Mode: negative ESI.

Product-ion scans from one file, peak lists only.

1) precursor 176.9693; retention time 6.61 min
| m/z | rel. int. |
|---|---|
| 134.066 | 21 |
| 133.065 | 100 |
| 133.030 | 9 |
| 131.050 | 13 |

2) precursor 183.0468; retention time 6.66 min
| m/z | rel. int. |
|---|---|
| 163.032 | 10 |
| 143.024 | 42 |
| 132.033 | 23 |
| 116.036 | 10 |
| 115.030 | 100 |

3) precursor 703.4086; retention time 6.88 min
| m/z | rel. int. |
|---|---|
| 407.207 | 2 |
| 355.153 | 2 |
| 353.140 | 2 |
| 353.057 | 3 |
| 352.065 | 4 |
| 335.144 | 2 |
| 327.123 | 4 |
| 309.124 | 2 |
| 264.070 | 3 |
| 255.035 | 3 |
| 249.061 | 3 |
| 243.122 | 3 |
| 233.027 | 2 |
| 215.014 | 3 |
| 214.005 | 2 |
| 193.088 | 2 |
| 175.077 | 3 |
| 167.070 | 3 |
| 75.045 | 4 |
| 61.988 | 38 |
| 60.017 | 4 |
| 59.014 | 100 |

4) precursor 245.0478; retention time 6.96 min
| m/z | rel. int. |
|---|---|
| 245.048 | 5 |
| 243.103 | 6 |
| 203.109 | 9 |
| 201.088 | 5 |
| 191.115 | 6 |
| 185.095 | 5 |
| 185.060 | 12 |
| 166.096 | 15 |
| 165.091 | 100 |
| 165.056 | 6 |
| 164.080 | 4 |
| 159.044 | 5 |
| 150.067 | 9 |
| 149.059 | 5 |
| 136.053 | 7 |
| 79.958 | 25 |
| 59.015 | 15 |

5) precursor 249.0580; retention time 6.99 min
| m/z | rel. int. |
|---|---|
| 249.059 | 100 |
| 234.034 | 12 |
| 233.029 | 10 |
| 220.019 | 7 |
| 205.163 | 8 |
| 205.125 | 12 |
| 204.106 | 7 |
| 203.109 | 14 |
| 202.064 | 11 |
| 190.101 | 8 |
| 189.129 | 8 |
| 185.096 | 29 |
| 175.076 | 8 |
| 173.059 | 9 |
| 172.087 | 7 |
| 171.081 | 24 |
| 165.090 | 17 |
| 161.097 | 11 |
| 161.060 | 9 |
| 135.092 | 7 |
| 79.956 | 19 |
| 59.013 | 10 |

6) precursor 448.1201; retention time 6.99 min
| m/z | rel. int. |
|---|---|
| 236.107 | 28 |
| 219.070 | 27 |
| 192.058 | 26 |
| 191.077 | 27 |
| 191.054 | 100 |
| 175.073 | 26 |
| 173.095 | 26 |
| 163.078 | 25 |
| 96.959 | 28 |
| 79.957 | 60 |
| 61.989 | 27 |
| 59.013 | 89 |

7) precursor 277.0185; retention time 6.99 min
| m/z | rel. int. |
|---|---|
| 277.019 | 5 |
| 275.169 | 2 |
| 233.154 | 4 |
| 231.103 | 4 |
| 206.162 | 3 |
| 205.159 | 12 |
| 199.074 | 3 |
| 198.067 | 5 |
| 197.064 | 36 |
| 195.080 | 4 |
| 184.035 | 5 |
| 183.044 | 13 |
| 182.040 | 100 |
| 167.017 | 11 |
| 80.964 | 3 |
| 79.956 | 6 |
| 59.014 | 5 |

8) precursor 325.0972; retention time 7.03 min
| m/z | rel. int. |
|---|---|
| 323.130 | 60 |
| 307.189 | 19 |
| 283.142 | 15 |
| 283.132 | 21 |
| 281.120 | 18 |
| 277.182 | 16 |
| 263.160 | 15 |
| 253.142 | 41 |
| 247.099 | 19 |
| 245.120 | 28 |
| 245.082 | 25 |
| 243.099 | 42 |
| 235.170 | 17 |
| 219.175 | 16 |
| 209.155 | 52 |
| 205.162 | 15 |
| 191.144 | 48 |
| 183.012 | 58 |
| 177.133 | 14 |
| 167.071 | 14 |
| 79.956 | 18 |
| 59.014 | 100 |

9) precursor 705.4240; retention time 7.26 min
| m/z | rel. int. |
|---|---|
| 355.150 | 2 |
| 257.052 | 2 |
| 243.123 | 5 |
| 231.033 | 3 |
| 227.076 | 2 |
| 225.080 | 4 |
| 185.081 | 5 |
| 149.104 | 2 |
| 133.090 | 3 |
| 126.029 | 3 |
| 110.913 | 2 |
| 61.988 | 37 |
| 59.014 | 100 |

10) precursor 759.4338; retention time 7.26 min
| m/z | rel. int. |
|---|---|
| 348.995 | 3 |
| 327.127 | 4 |
| 297.131 | 3 |
| 249.038 | 3 |
| 241.051 | 6 |
| 239.144 | 3 |
| 226.071 | 3 |
| 225.076 | 4 |
| 167.072 | 4 |
| 137.062 | 3 |
| 133.089 | 4 |
| 101.061 | 4 |
| 83.049 | 3 |
| 73.028 | 8 |
| 61.988 | 36 |
| 60.017 | 6 |
| 59.014 | 100 |

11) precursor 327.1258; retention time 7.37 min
| m/z | rel. int. |
|---|---|
| 327.127 | 100 |
| 325.144 | 8 |
| 325.128 | 12 |
| 309.117 | 18 |
| 297.076 | 10 |
| 285.136 | 7 |
| 284.140 | 10 |
| 283.137 | 26 |
| 281.247 | 9 |
| 253.089 | 21 |
| 247.097 | 14 |
| 245.122 | 12 |
| 245.079 | 8 |
| 239.076 | 49 |
| 232.074 | 9 |
| 225.059 | 11 |
| 183.011 | 20 |
| 167.071 | 9 |
| 80.966 | 12 |
| 79.957 | 13 |
| 61.989 | 10 |
| 59.014 | 41 |

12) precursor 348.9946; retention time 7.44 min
| m/z | rel. int. |
|---|---|
| 348.994 | 100 |
| 347.190 | 14 |
| 347.131 | 13 |
| 334.991 | 13 |
| 318.998 | 15 |
| 306.998 | 13 |
| 305.993 | 13 |
| 305.205 | 7 |
| 305.171 | 7 |
| 304.004 | 8 |
| 303.194 | 7 |
| 303.161 | 9 |
| 302.999 | 12 |
| 285.040 | 8 |
| 271.097 | 11 |
| 269.119 | 10 |
| 215.007 | 13 |
| 191.107 | 7 |
| 85.030 | 8 |
| 79.956 | 9 |
| 59.013 | 23 |
| 57.036 | 6 |
